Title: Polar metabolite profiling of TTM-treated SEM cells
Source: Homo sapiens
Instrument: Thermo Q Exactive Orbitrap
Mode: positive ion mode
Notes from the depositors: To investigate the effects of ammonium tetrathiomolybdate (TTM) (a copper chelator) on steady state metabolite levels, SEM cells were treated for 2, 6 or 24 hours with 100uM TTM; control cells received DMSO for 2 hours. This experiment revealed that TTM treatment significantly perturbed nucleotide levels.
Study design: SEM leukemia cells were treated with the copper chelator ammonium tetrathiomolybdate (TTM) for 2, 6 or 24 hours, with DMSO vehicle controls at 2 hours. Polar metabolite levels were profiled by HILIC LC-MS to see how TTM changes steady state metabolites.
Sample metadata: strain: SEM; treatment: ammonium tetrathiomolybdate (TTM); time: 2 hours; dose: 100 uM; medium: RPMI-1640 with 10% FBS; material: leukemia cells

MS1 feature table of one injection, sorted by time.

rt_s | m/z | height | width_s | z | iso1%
529 | 410.131 | 6.5e5 | 25 | - | -
529 | 360.141 | 5.0e5 | 15 | - | -
529 | 317.098 | 4.3e5 | 15 | - | -
529 | 300.120 | 3.8e5 | 39 | - | -
529 | 273.072 | 3.7e5 | 12 | - | -
529 | 367.135 | 3.6e5 | 17 | - | -
529 | 358.073 | 3.2e5 | 54 | - | -
529 | 544.176 | 2.4e5 | 29 | - | -
529 | 412.146 | 2.3e5 | 35 | - | -
529 | 298.056 | 2.3e5 | 14 | - | -
529 | 306.130 | 2.1e5 | 13 | - | -
529 | 436.146 | 2.0e5 | 23 | - | -
529 | 269.066 | 1.9e5 | 21 | - | -
529 | 95.061 | 1.9e5 | 66 | - | -
529 | 295.122 | 1.7e5 | 14 | - | -
529 | 389.120 | 1.7e5 | 21 | - | -
529 | 388.124 | 1.7e5 | 15 | - | -
529 | 294.055 | 1.6e5 | 38 | - | -
529 | 326.109 | 1.4e5 | 8 | - | -
530 | 403.086 | 4.6e5 | 14 | - | -
530 | 345.093 | 3.4e5 | 14 | - | -
530 | 272.088 | 2.7e5 | 9 | - | -
530 | 211.020 | 2.5e5 | 24 | - | -
530 | 470.152 | 2.4e5 | 26 | - | -
530 | 284.098 | 2.3e5 | 16 | - | -
530 | 335.145 | 2.3e5 | 17 | - | -
530 | 288.056 | 2.3e5 | 18 | - | -
530 | 229.119 | 2.0e5 | 15 | - | -
530 | 354.104 | 1.9e5 | 48 | - | -
530 | 426.162 | 1.9e5 | 10 | - | -
531 | 265.104 | 9.2e5 | 40 | - | -
531 | 382.135 | 4.8e5 | 30 | - | -
531 | 270.109 | 4.2e5 | 25 | - | -
531 | 454.157 | 2.1e5 | 24 | - | -
531 | 282.062 | 1.9e5 | 21 | - | -
532 | 371.043 | 3.6e5 | 50 | - | -
532 | 317.048 | 3.4e5 | 33 | - | -
532 | 356.073 | 2.7e5 | 61 | - | -
532 | 398.167 | 2.0e5 | 22 | - | -
533 | 132.102 | 1.4e5 | 18 | - | -
534 | 329.146 | 3.7e5 | 21 | - | -
534 | 333.023 | 2.0e5 | 18 | - | -
536 | 373.075 | 4.1e5 | 48 | - | -
536 | 213.051 | 4.1e5 | 12 | - | -
536 | 374.131 | 2.2e5 | 8 | - | -
536 | 434.131 | 1.5e5 | 6 | - | -
536 | 115.087 | 1.4e5 | 16 | - | -
536 | 73.076 | 1.4e5 | 18 | - | -
536 | 96.081 | 1.2e5 | 22 | - | -
537 | 147.069 | 5.4e5 | 13 | - | -
537 | 444.115 | 3.5e5 | 17 | - | -
537 | 686.100 | 3.1e5 | 14 | - | -
537 | 396.151 | 3.1e5 | 30 | - | -
537 | 542.071 | 2.4e5 | 13 | - | -
537 | 73.790 | 2.2e5 | 10 | - | -
537 | 231.062 | 2.2e5 | 17 | - | -
537 | 73.789 | 1.7e5 | 10 | - | -
537 | 420.115 | 1.5e5 | 31 | - | -
537 | 114.111 | 1.3e5 | 17 | - | -
538 | 368.120 | 6.4e5 | 24 | - | -
538 | 332.563 | 6.3e5 | 10 | 2 | 39
538 | 153.091 | 4.1e5 | 32 | - | -
538 | 428.037 | 2.0e5 | 18 | - | -
538 | 276.120 | 1.6e5 | 24 | - | -
538 | 497.163 | 1.5e5 | 16 | - | -
538 | 103.059 | 1.5e5 | 20 | - | -
539 | 130.045 | 9.1e5 | 9 | - | -
539 | 117.114 | 5.6e5 | 39 | - | -
539 | 187.072 | 4.8e5 | 22 | - | -
539 | 153.030 | 3.5e5 | 13 | - | -
539 | 297.061 | 1.7e5 | 30 | - | -
539 | 296.132 | 1.6e5 | 24 | - | -
539 | 277.056 | 1.6e5 | 30 | - | -
540 | 130.044 | 3.6e5 | 12 | - | -
540 | 110.027 | 3.5e5 | 14 | - | -
540 | 344.077 | 3.2e5 | 12 | - | -
540 | 171.041 | 2.6e5 | 12 | - | -
540 | 366.059 | 2.4e5 | 14 | - | -
540 | 147.087 | 2.3e5 | 12 | - | -
540 | 243.062 | 1.9e5 | 23 | - | -
540 | 85.029 | 1.6e5 | 14 | - | -
540 | 155.107 | 1.5e5 | 22 | - | -
540 | 215.103 | 1.4e5 | 14 | - | -
540 | 117.139 | 1.2e5 | 12 | - | -
540 | 131.118 | 1.2e5 | 12 | - | -
541 | 183.041 | 6.2e5 | 13 | - | -
541 | 131.047 | 4.3e5 | 17 | - | -
541 | 458.102 | 1.6e5 | 9 | - | -
541 | 210.101 | 1.5e5 | 14 | - | -
541 | 170.118 | 1.4e5 | 29 | - | -
542 | 358.165 | 2.0e5 | 13 | - | -
542 | 499.179 | 1.8e5 | 6 | - | -
542 | 293.146 | 1.8e5 | 8 | - | -
542 | 251.037 | 1.7e5 | 8 | - | -
544 | 315.072 | 6.8e5 | 37 | - | -
544 | 167.049 | 2.9e5 | 13 | - | -
544 | 169.170 | 1.4e5 | 20 | - | -
544 | 339.072 | 1.4e5 | 9 | - | -
544 | 303.091 | 1.3e5 | 9 | - | -
544 | 190.050 | 1.2e5 | 16 | - | -
